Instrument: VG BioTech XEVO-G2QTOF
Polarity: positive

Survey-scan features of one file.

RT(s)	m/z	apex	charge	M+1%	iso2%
432	94.043	1.2e2	-	-	-
433	167.141	2.3e2	-	-	-
433	355.101	1.5e2	-	-	-
433	223.988	1.8e2	-	-	-
433	147.933	1.8e2	-	-	-
433	114.016	1.4e2	-	-	-
434	184.982	3.7e2	-	-	-
434	139.989	2.7e2	-	-	-
434	130.051	1.8e2	-	-	-
434	225.194	1.5e2	-	-	-
434	165.982	1.3e2	-	-	-
434	148.061	1.3e2	-	-	-
434	185.157	2.7e2	-	-	-
434	468.250	2.6e2	-	-	-
434	186.956	1.5e2	-	-	-
434	149.931	2.5e2	-	-	-
434	523.210	1.8e2	-	-	-
435	111.521	3.7e2	-	-	-
435	147.930	1.9e2	-	-	-
435	131.532	1.2e2	-	-	-
435	523.203	1.5e2	-	-	-
435	130.967	1.2e2	-	-	-
435	185.149	1.2e2	-	-	-
437	94.046	2.8e2	-	-	-
437	199.169	2.6e2	-	-	-
437	153.131	1.6e2	-	-	-
437	156.993	1.3e2	-	-	-
437	143.038	1.5e2	-	-	-
437	167.141	2.2e2	-	-	-
437	251.196	1.6e2	-	-	-
438	223.990	1.8e2	-	-	-
438	184.985	3.9e2	-	-	-
438	110.020	3.2e2	-	-	-
438	153.125	1.8e2	-	-	-
438	148.059	1.6e2	-	-	-
438	186.984	1.4e2	-	-	-
438	186.959	1.4e2	-	-	-
438	188.956	1.9e2	-	-	-
439	149.133	1.3e2	-	-	-
439	130.964	1.4e2	-	-	-
439	500.230	2.7e2	-	-	-
439	253.217	2.2e2	-	-	-
439	190.957	2.2e2	-	-	-
439	481.232	1.3e2	-	-	-
440	537.196	1.7e2	-	-	-
440	163.039	1.9e2	-	-	-
440	199.170	1.8e2	-	-	-
440	545.287	1.3e2	-	-	-
440	102.011	1.3e2	-	-	-
440	251.200	2.0e2	-	-	-
440	544.309	1.6e2	-	-	-
440	298.593	1.3e2	-	-	-
440	130.008	2.8e2	-	-	-
440	481.212	1.2e2	-	-	-
440	156.988	1.2e2	-	-	-
441	147.930	1.8e2	-	-	-
441	141.982	1.7e2	-	-	-
441	186.977	1.7e2	-	-	-
441	148.062	1.7e2	-	-	-
441	537.176	1.4e2	1	55	-
441	128.107	1.2e2	-	-	-
441	499.249	3.0e2	-	-	-
441	94.044	2.1e2	-	-	-
441	537.187	3.5e2	1	22	-
441	128.951	2.1e2	-	-	-
441	135.115	1.6e2	-	-	-
441	113.015	1.8e2	-	-	-
441	171.139	1.6e2	-	-	-
442	139.988	2.9e2	-	-	-
442	516.256	2.2e2	-	-	-
442	156.993	1.6e2	-	-	-
442	154.992	1.4e2	-	-	-
442	112.518	2.8e2	-	-	-
442	140.994	1.7e2	-	-	-
442	355.106	1.5e2	-	-	-
443	184.987	3.5e2	-	-	-
443	211.167	1.2e2	-	-	-
443	130.046	3.0e2	-	-	-
443	90.508	2.6e2	-	-	-
443	251.203	1.6e2	-	-	-
443	131.532	1.3e2	-	-	-
444	251.197	1.3e2	-	-	-
444	163.038	2.0e2	-	-	-
444	195.992	1.2e2	-	-	-
444	185.154	1.7e2	-	-	-
445	223.986	1.5e2	-	-	-
445	182.957	1.4e2	-	-	-
445	148.058	1.6e2	-	-	-
445	140.998	1.4e2	-	-	-
445	186.981	2.4e2	-	-	-
445	449.106	1.4e2	-	-	-
445	295.229	1.4e2	-	-	-
445	171.147	1.8e2	-	-	-
445	130.968	1.4e2	-	-	-
446	465.226	3.3e2	-	-	-
446	139.990	3.1e2	-	-	-
446	94.045	1.8e2	-	-	-
447	465.217	3.8e2	-	-	-
447	149.930	2.4e2	-	-	-
447	110.019	2.4e2	-	-	-
